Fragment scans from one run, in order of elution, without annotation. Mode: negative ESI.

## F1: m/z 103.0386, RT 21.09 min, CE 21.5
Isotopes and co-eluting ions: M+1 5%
57.033=100
59.049=18
67.008=11
103.038=38

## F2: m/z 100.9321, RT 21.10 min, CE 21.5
90.882=1
100.932=100

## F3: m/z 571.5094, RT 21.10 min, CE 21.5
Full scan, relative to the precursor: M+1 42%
527.520=9
571.509=100

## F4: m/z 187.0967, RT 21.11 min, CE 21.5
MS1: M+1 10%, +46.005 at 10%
113.925=6
125.096=48
142.897=13
143.897=12
158.892=17
159.893=20
187.097=100

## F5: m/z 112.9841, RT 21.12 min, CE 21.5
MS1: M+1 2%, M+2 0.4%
59.049=1
68.994=100
70.612=2
112.984=10

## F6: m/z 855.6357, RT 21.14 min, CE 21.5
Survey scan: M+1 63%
61.108=18
67.292=20
70.388=54
70.393=100
81.618=19
99.675=18
101.782=21
131.097=18
302.112=20

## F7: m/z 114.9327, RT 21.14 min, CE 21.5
65.935=3
68.994=43
71.020=18
97.930=10
99.924=53
106.894=3
110.087=3
114.933=100

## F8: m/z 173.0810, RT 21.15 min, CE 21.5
53.013=6
81.029=6
82.014=6
111.080=59
115.919=15
116.927=8
129.878=10
173.081=100

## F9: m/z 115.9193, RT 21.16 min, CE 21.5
99.924=10
115.919=100

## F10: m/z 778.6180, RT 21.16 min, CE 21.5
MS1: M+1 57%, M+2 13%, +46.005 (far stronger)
68.994=12
112.984=100
226.802=2
249.218=2
362.083=2
438.787=2
469.220=2
586.916=2

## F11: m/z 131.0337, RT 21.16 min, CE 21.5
62.074=11
85.064=15
87.044=59
99.925=34
113.925=100
131.035=14

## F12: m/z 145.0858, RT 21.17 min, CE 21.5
83.049=3
99.080=1
99.924=3
100.932=37
101.059=4
101.932=6
115.919=100
116.919=10
116.927=4
132.922=1
145.086=3

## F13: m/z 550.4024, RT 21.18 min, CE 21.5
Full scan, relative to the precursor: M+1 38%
121.900=3
222.821=3
350.176=4
399.154=3
550.403=100

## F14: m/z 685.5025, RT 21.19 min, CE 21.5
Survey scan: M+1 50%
68.994=14
112.984=100
163.793=3
553.936=4
571.509=9
582.201=3
622.584=3

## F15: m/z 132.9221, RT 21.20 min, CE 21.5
100.932=7
115.919=100
116.919=4
116.927=1
132.922=20

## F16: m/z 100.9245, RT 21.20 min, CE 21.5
56.956=3
100.925=100

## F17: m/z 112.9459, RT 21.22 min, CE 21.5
68.994=100

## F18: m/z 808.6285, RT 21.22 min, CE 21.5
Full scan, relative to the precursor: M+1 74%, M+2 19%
64.962=1
68.939=1
68.994=12
112.984=100
135.135=1
219.101=3
299.949=2
511.318=2
552.612=2
694.787=2
716.308=1

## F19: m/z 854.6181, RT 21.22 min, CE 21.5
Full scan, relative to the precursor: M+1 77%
100.932=14
114.042=3
115.919=40
158.974=100
207.250=3
770.517=3

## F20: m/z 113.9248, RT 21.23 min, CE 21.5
59.049=3
66.960=2
68.994=100
69.998=89
78.914=2
89.097=2
97.930=9
113.925=66

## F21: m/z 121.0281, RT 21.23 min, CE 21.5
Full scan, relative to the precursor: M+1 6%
52.165=2
52.994=2
53.811=2
70.299=19
96.360=2
105.532=2
112.423=2
121.028=100

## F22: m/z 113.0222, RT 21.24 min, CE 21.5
59.049=1
68.994=100

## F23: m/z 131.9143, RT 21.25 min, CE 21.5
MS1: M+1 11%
50.467=2
57.817=2
70.565=12
91.660=1
99.924=11
100.932=6
115.919=100
119.413=1

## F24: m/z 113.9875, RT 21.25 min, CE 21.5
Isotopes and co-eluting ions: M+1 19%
57.033=3
59.049=3
68.994=100
69.998=80
77.958=2
97.930=8
98.021=2
113.988=22

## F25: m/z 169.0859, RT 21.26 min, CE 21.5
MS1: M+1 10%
70.081=44
71.049=9
97.064=5
125.096=100
166.812=5
169.086=34

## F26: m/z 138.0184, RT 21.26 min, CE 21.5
106.868=4
108.020=5
112.114=5
138.018=100

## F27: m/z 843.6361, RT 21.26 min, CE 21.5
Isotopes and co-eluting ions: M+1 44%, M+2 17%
110.943=32
111.077=34
158.974=100
174.203=37
212.107=34
461.534=39
572.078=40
619.266=36

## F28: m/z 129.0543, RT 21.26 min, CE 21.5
62.519=9
64.647=9
70.231=100
73.995=10
85.028=13
90.556=9
103.810=10

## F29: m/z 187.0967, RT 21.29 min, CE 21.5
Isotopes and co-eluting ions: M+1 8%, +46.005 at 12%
50.960=3
99.924=4
113.925=5
123.077=3
125.096=42
130.133=3
142.897=6
143.898=11
150.136=4
158.892=11
159.881=4
159.892=22
187.097=100

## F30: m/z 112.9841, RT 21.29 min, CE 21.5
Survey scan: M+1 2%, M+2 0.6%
68.994=100
112.984=10

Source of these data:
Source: Solanum lycopersicum
Instrument: Thermo Q Exactive Plus Orbitrap
Study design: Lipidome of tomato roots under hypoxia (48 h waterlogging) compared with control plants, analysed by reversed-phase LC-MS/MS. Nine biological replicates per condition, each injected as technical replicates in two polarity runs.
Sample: strain: Moneymaker; extract: isopropanol/chloroform/methanol lipid extraction; treatment: hypoxia (48 h waterlogging); method: C30 reversed phase, negative mode; material: roots
Project: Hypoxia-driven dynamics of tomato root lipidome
